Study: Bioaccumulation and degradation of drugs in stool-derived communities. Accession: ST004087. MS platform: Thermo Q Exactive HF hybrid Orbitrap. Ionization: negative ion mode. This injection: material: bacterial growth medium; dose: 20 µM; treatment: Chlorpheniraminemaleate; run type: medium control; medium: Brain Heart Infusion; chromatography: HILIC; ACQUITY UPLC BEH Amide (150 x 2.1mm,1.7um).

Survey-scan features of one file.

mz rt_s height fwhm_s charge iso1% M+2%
411.225 105 5.7e5 6 - - -
526.227 105 4.4e5 2 - - -
412.020 105 3.2e5 5 - - -
364.067 105 2.4e5 3 - - -
187.018 105 2.1e5 3 - - -
352.048 105 1.8e5 4 - - -
373.123 105 1.6e5 3 - - -
317.135 105 1.4e5 6 - - -
519.185 105 1.2e5 3 - - -
291.099 106 8.7e5 3 - - -
366.014 106 7.8e5 6 - - -
75.008 106 4.9e5 2 - - -
358.144 106 3.8e5 4 - - -
165.019 106 1.8e5 6 - - -
190.072 106 1.6e5 4 - - -
425.143 106 1.6e5 5 - - -
385.173 106 1.6e5 3 - - -
297.055 106 1.5e5 3 - - -
174.022 106 1.2e5 4 - - -
310.552 106 1.2e5 3 - - -
362.092 106 3.9e5 5 - - -
211.028 106 2.6e5 5 - - -
202.017 106 2.2e5 2 - - -
290.034 106 2.1e5 3 - - -
314.136 106 1.8e5 20 - - -
175.024 106 1.7e5 7 - - -
281.026 106 1.6e5 6 - - -
368.183 106 1.6e5 6 - - -
407.017 106 1.4e5 4 - - -
328.188 107 9.2e5 6 1 17 -
386.132 107 2.6e5 7 - - -
428.143 107 2.6e5 4 - - -
405.115 107 2.0e5 2 - - -
94.994 107 5.7e5 6 - - -
290.115 107 5.5e5 3 1 20 -
348.178 107 3.9e5 3 - - -
336.120 107 2.3e5 3 - - -
319.078 108 6.1e5 4 1 14 -
356.121 108 5.2e5 6 1 13 -
378.124 108 1.6e5 2 - - -
360.178 108 1.5e5 3 - - -
453.210 108 1.2e5 4 - - -
89.024 108 1.5e6 6 - - -
113.035 108 1.1e6 2 - - -
318.044 108 1.3e5 4 - - -
146.938 108 1.3e6 27 - - -
162.042 108 4.0e5 3 - - -
250.057 108 2.8e5 4 - - -
204.051 108 2.1e5 3 - - -
338.110 108 1.7e5 3 - - -
404.183 108 1.5e5 4 - - -
211.083 108 1.3e5 3 - - -
186.113 109 1.0e6 5 1 10 -
165.078 109 5.8e5 3 1 12 -
294.028 109 2.8e5 3 - - -
102.948 109 2.6e5 10 - - -
309.101 109 2.5e5 3 - - -
188.933 109 1.3e5 9 - - -
173.104 109 1.2e5 7 - - -
224.114 109 6.8e5 3 1 9 -
241.083 109 4.6e5 8 1 11 -
184.074 109 2.3e5 3 - - -
280.068 109 2.2e5 3 - - -
169.061 109 1.6e5 4 - - -
282.156 109 1.5e5 3 - - -
311.098 109 1.4e5 4 - - -
142.995 109 1.4e5 6 - - -
262.091 109 1.2e5 3 - - -
143.045 110 8.6e5 4 1 7 -
312.167 110 2.2e5 3 - - -
254.125 110 2.1e5 3 - - -
350.143 110 1.9e5 3 - - -
212.104 110 1.2e5 5 - - -
245.078 110 5.1e5 3 - - -
94.994 110 4.1e5 9 - - -
263.088 110 1.8e5 3 - - -
330.078 110 1.3e5 3 - - -
425.241 111 1.0e6 9 1 23 -
184.061 111 6.7e5 3 1 7 -
270.146 111 1.2e5 6 - - -
99.044 111 3.8e5 5 - - -
313.114 111 3.4e5 3 - - -
174.933 111 2.8e5 4 - - -
485.262 111 1.7e5 4 - - -
197.056 111 1.7e5 5 - - -
298.054 111 1.4e5 2 - - -
745.358 112 7.1e5 4 1 40 11
255.072 112 5.7e5 4 1 10 -
215.049 112 3.1e5 4 - - -
245.114 112 2.6e5 4 - - -
261.088 112 2.5e5 3 - - -
119.034 112 7.8e5 13 - - -
101.024 112 7.5e5 12 - - -
275.039 112 3.3e5 3 - - -
200.056 112 2.7e5 4 - - -
101.004 112 1.6e5 5 - - -
154.061 112 1.6e5 3 - - -
149.045 112 1.5e5 3 - - -
467.251 112 1.2e5 3 - - -
600.250 112 1.3e6 9 1 38 -
229.119 112 4.4e5 9 - - -
338.172 113 1.5e6 7 1 18 -
61.987 113 4.8e5 2 - - -
209.104 113 2.1e5 3 - - -
273.146 113 2.0e5 5 - - -
229.065 113 1.4e5 5 - - -
249.055 113 1.3e5 3 - - -
352.152 113 1.3e5 5 - - -
191.001 113 1.1e6 3 1 6 -
389.097 113 4.7e5 3 - - -
389.157 113 4.7e5 6 1 20 -
375.152 113 3.7e5 4 1 19 -
348.133 113 3.3e5 4 1 27 42
376.224 113 1.3e5 3 - - -
455.168 113 1.3e5 4 - - -
391.024 113 1.2e5 3 - - -
164.057 114 6.6e5 3 - - -
426.150 114 5.1e5 4 1 17 -
209.049 114 4.4e5 3 - - -
588.269 114 4.1e5 4 1 39 -
519.210 114 3.7e5 3 - - -
551.215 114 3.3e5 3 1 31 -
396.118 114 1.3e5 5 - - -
152.057 114 1.4e6 3 - - -
356.256 114 1.1e6 3 1 23 -
231.044 114 8.7e5 10 1 12 -
124.062 114 7.4e5 3 - - -
459.156 114 1.4e5 6 - - -
303.120 114 1.4e5 5 - - -
419.113 114 1.2e5 3 - - -
540.268 114 1.4e6 4 1 30 -
336.120 114 9.9e5 3 1 21 -
441.199 114 3.3e5 4 - - -
584.367 114 1.8e5 3 1 49 -
514.198 114 1.6e5 3 - - -
430.184 114 1.4e5 5 - - -
380.169 114 1.4e5 2 - - -
361.162 115 7.9e5 5 1 19 28
228.101 115 7.0e5 4 - - -
518.226 115 5.2e5 3 1 39 -
427.137 115 4.7e5 2 - - -
271.145 115 4.5e5 2 - - -
175.024 115 3.7e5 7 - - -
373.034 115 3.7e5 7 - - -
566.284 115 2.0e5 4 - - -
228.069 115 1.7e5 4 - - -
265.065 115 1.6e5 6 - - -
370.198 115 1.5e5 6 - - -
303.060 115 3.9e5 2 - - -
327.029 115 3.8e5 6 - - -
311.065 115 2.9e5 5 - - -
113.803 115 2.6e5 3 - - -
505.267 115 2.4e5 3 - - -
285.084 115 2.1e5 3 - - -
325.081 115 2.1e5 3 - - -
477.197 115 2.0e5 4 - - -
113.806 115 1.8e5 3 - - -
214.021 115 1.8e5 3 - - -
226.145 115 1.8e5 3 - - -
552.199 115 1.7e5 3 - - -
271.111 115 1.6e5 4 - - -
590.226 115 1.4e5 4 - - -
201.033 116 1.4e6 4 1 9 -
116.071 116 9.1e5 7 - - -
429.145 116 7.7e5 3 1 19 -
152.023 116 7.2e5 3 - - -
157.036 116 5.8e5 3 - - -
353.068 116 4.6e5 2 - - -
296.956 116 3.7e5 3 - - -
132.056 116 3.2e5 3 - - -
108.019 116 3.1e5 2 - - -
295.091 116 2.4e5 7 - - -
385.148 116 2.1e5 3 - - -
248.080 116 2.0e5 5 - - -
180.033 116 1.7e5 3 - - -
323.106 116 1.4e5 5 - - -
479.062 116 1.3e5 2 - - -
84.950 116 1.2e5 7 - - -
263.081 116 1.2e6 5 1 13 26
265.019 116 1.2e6 3 - - -
472.194 116 5.7e5 4 1 29 -
466.148 116 5.5e5 3 - - -
172.097 116 5.1e5 4 - - -
404.183 116 2.2e5 3 - - -
194.012 116 2.1e5 3 - - -
135.970 116 1.8e5 9 - - -
351.094 116 1.7e5 4 - - -
416.204 116 1.7e5 5 - - -
281.025 116 1.5e5 6 - - -
209.012 116 1.5e5 7 - - -
385.125 116 1.3e5 3 - - -
152.986 117 1.3e6 3 - - -
200.092 117 7.0e5 6 - - -
188.092 117 6.7e5 7 1 12 -
61.987 117 5.6e5 3 - - -
202.072 117 4.9e5 18 - - -
293.115 117 4.7e5 3 1 17 -
429.200 117 4.3e5 3 1 21 -
154.980 117 4.0e5 5 - - -
425.204 117 3.9e5 3 - - -
82.953 117 3.4e5 9 - - -
386.157 117 3.3e5 4 - - -
211.028 117 2.9e5 19 - - -
185.056 117 2.3e5 7 - - -
521.226 117 1.8e5 2 - - -
260.114 117 1.8e5 4 - - -
273.017 117 1.7e5 16 - - -
267.010 117 1.6e5 7 - - -
310.080 117 1.5e5 3 - - -
498.289 117 1.5e5 2 - - -
331.022 117 1.4e5 7 - - -
223.020 117 1.3e5 3 - - -
204.070 117 1.2e5 4 - - -
201.088 117 1.3e6 5 1 11 -
629.237 117 4.6e5 2 1 43 -
390.240 117 2.5e5 3 - - -
572.273 117 2.5e5 3 - - -
315.081 117 2.5e5 4 - - -
167.001 117 2.0e5 12 - - -
602.321 117 1.5e5 3 - - -
181.017 117 1.4e5 4 - - -
255.026 117 1.3e5 2 - - -
426.236 117 1.3e5 2 - - -
232.083 117 1.2e5 9 - - -
377.111 117 1.2e5 2 - - -
570.352 118 2.8e5 3 - - -
494.179 118 2.6e5 2 - - -
473.278 118 1.5e5 4 - - -
174.040 118 4.6e5 13 - - -
252.948 118 2.3e5 3 - - -
173.071 118 1.9e5 2 - - -
181.098 118 1.8e5 3 - - -
323.091 118 1.5e5 3 - - -
381.152 118 1.2e5 4 - - -
61.987 118 5.9e5 2 - - -
290.071 118 3.2e5 3 - - -
163.061 118 1.5e5 5 - - -
257.089 118 1.2e5 2 - - -
255.072 119 1.2e6 3 1 10 -
311.140 119 3.4e5 3 1 22 -
131.034 119 2.7e5 8 - - -
143.034 119 2.6e5 5 - - -
182.068 119 1.4e5 3 - - -
278.981 119 1.3e5 5 - - -
269.088 119 1.2e5 4 - - -
158.045 119 1.2e6 4 1 6 -
225.061 119 1.0e6 6 1 9 -
313.114 119 8.1e5 4 - - -
338.110 119 7.6e5 3 1 13 -
213.034 119 3.5e5 5 - - -
219.077 119 3.4e5 3 - - -
114.055 119 2.8e5 4 - - -
439.293 119 2.6e5 4 1 26 -
522.304 119 2.6e5 3 - - -
275.071 119 2.1e5 3 - - -
123.056 119 1.7e5 4 - - -
393.098 119 1.6e5 3 - - -
271.130 119 1.3e5 4 - - -
411.189 119 1.3e5 6 - - -
241.083 120 9.9e5 3 1 12 -
94.980 120 9.1e5 3 - - -
456.233 120 3.8e5 3 1 22 -
71.013 120 3.5e5 6 - - -
94.994 120 3.4e5 13 - - -
363.129 120 3.1e5 2 - - -
283.120 120 2.6e5 2 - - -
250.133 120 2.3e5 2 - - -
198.077 120 2.2e5 3 - - -
296.100 120 2.2e5 3 - - -
477.247 120 2.2e5 2 - - -
405.236 120 1.9e5 3 - - -
325.152 120 1.9e5 2 - - -
169.098 120 1.7e5 3 - - -
312.132 120 1.6e5 2 - - -
62.284 120 1.6e5 2 - - -
275.059 120 1.6e5 5 - - -
349.060 120 1.5e5 2 - - -
287.110 120 1.4e5 2 - - -
554.273 120 1.4e5 3 - - -
557.258 120 1.4e5 3 - - -
189.040 120 1.3e5 4 - - -
187.018 120 1.2e5 4 - - -
184.072 120 7.6e5 3 - - -
61.987 120 5.2e5 2 - - -
285.113 120 4.8e5 2 - - -
298.130 120 4.4e5 3 - - -
368.194 120 4.1e5 3 1 12 -
414.200 120 3.5e5 3 - - -
404.171 120 2.6e5 3 - - -
378.217 120 2.4e5 4 - - -
530.239 120 2.2e5 3 - - -
248.023 120 1.9e5 6 - - -
431.192 120 1.9e5 3 - - -
275.045 120 1.8e5 3 - - -
388.209 120 1.7e5 5 - - -
98.035 120 1.7e5 2 - - -
62.283 120 1.6e5 2 - - -
242.052 120 4.5e5 7 - - -
493.315 120 3.2e5 3 1 29 -
411.108 120 1.8e5 3 - - -
258.052 120 1.6e5 3 - - -
271.145 120 1.5e5 3 - - -
399.225 120 1.3e5 3 - - -
625.303 121 4.9e5 3 1 36 -
367.105 121 4.5e5 4 - - -
299.034 121 3.1e5 3 - - -
198.088 121 2.2e5 3 - - -
468.247 121 1.5e5 6 - - -
306.157 121 7.1e5 2 - - -
372.157 121 3.5e5 3 1 19 -
354.141 121 2.7e5 4 - - -
124.040 121 2.5e5 29 - - -
311.159 121 2.1e5 3 - - -
352.163 121 1.9e5 3 - - -
157.014 121 1.7e5 9 - - -
225.052 121 1.4e5 6 - - -
78.779 121 1.4e5 6 - - -
78.781 121 1.2e5 6 - - -
214.083 122 1.3e6 4 - - -
75.008 122 7.5e5 8 - - -
60.793 122 4.2e5 3 - - -
279.148 122 3.9e5 3 - - -
343.096 122 3.7e5 3 - - -
458.263 122 3.5e5 2 - - -
60.792 122 3.4e5 3 - - -
244.169 122 3.2e5 3 - - -
397.209 122 2.7e5 11 - - -
306.167 122 2.3e5 3 - - -
199.181 122 1.9e5 2 - - -
281.145 122 1.8e5 2 - - -
418.256 122 1.5e5 2 - - -
150.055 122 1.5e5 3 - - -
690.384 122 2.2e5 3 1 37 -
195.113 122 1.9e5 3 - - -
406.235 122 1.7e5 4 - - -
450.236 122 1.4e5 4 - - -
316.167 123 7.3e5 2 - - -
346.141 123 4.6e5 3 1 17 -
582.315 123 2.9e5 3 1 33 -
538.361 123 1.5e5 2 - - -
434.158 123 1.3e5 4 - - -
474.283 123 1.2e5 3 - - -
443.204 123 1.2e5 2 - - -
230.103 123 1.4e6 3 1 13 -
340.224 123 1.2e6 9 1 20 -
89.024 123 1.0e6 3 - - -
887.469 123 8.2e5 4 1 51 16
376.224 123 6.8e5 3 1 31 -
247.039 123 4.2e5 3 - - -
399.261 123 2.7e5 3 - - -
212.092 123 2.5e5 3 - - -
289.104 123 1.3e5 5 - - -
283.120 124 1.4e6 2 1 15 -
229.119 124 4.2e5 4 - - -
329.126 124 3.5e5 2 1 18 -
390.167 124 2.4e5 3 - - -
344.097 124 2.1e5 4 - - -
268.032 124 2.1e5 5 - - -
429.113 124 1.3e5 3 - - -
266.115 124 5.2e5 3 1 12 -
235.120 124 4.8e5 3 - - -
216.930 124 3.0e5 6 - - -
496.314 124 1.7e5 3 - - -
226.862 124 1.3e6 2 - - -
144.909 124 8.8e5 2 - - -
116.071 124 8.5e5 11 - - -
192.077 124 6.8e5 3 1 10 -
80.964 124 3.3e5 3 - - -
246.848 124 2.6e5 3 - - -
225.865 124 2.5e5 3 - - -
523.124 124 2.2e5 3 - - -
187.941 124 1.9e5 17 - - -
439.140 124 1.8e5 4 - - -
143.901 124 1.7e5 2 - - -
413.277 124 1.4e5 8 - - -
201.053 124 1.4e5 3 - - -
79.956 124 1.4e5 2 - - -
467.080 125 9.2e5 2 1 19 -
231.931 125 8.7e5 22 - - -
322.072 125 7.1e5 3 - - -
165.076 125 6.8e5 3 - - -
306.157 125 4.3e5 2 - - -
61.987 125 4.1e5 2 - - -
240.099 125 4.0e5 3 - - -
211.082 125 3.5e5 3 - - -
575.203 125 2.6e5 4 1 33 -
352.163 125 2.4e5 3 - - -
125.024 125 1.8e5 3 - - -
332.114 125 1.5e5 2 - - -
132.867 125 1.2e5 3 - - -
343.037 125 1.2e5 3 - - -
519.159 125 1.2e6 3 1 20 9
267.092 125 8.8e5 2 1 12 -
412.209 125 5.1e5 2 - - -
295.053 125 4.5e5 3 - - -
143.045 125 3.5e5 3 - - -
134.046 125 2.9e5 11 - - -
421.137 125 2.8e5 2 - - -
145.991 125 2.1e5 4 - - -
313.098 125 2.0e5 2 - - -
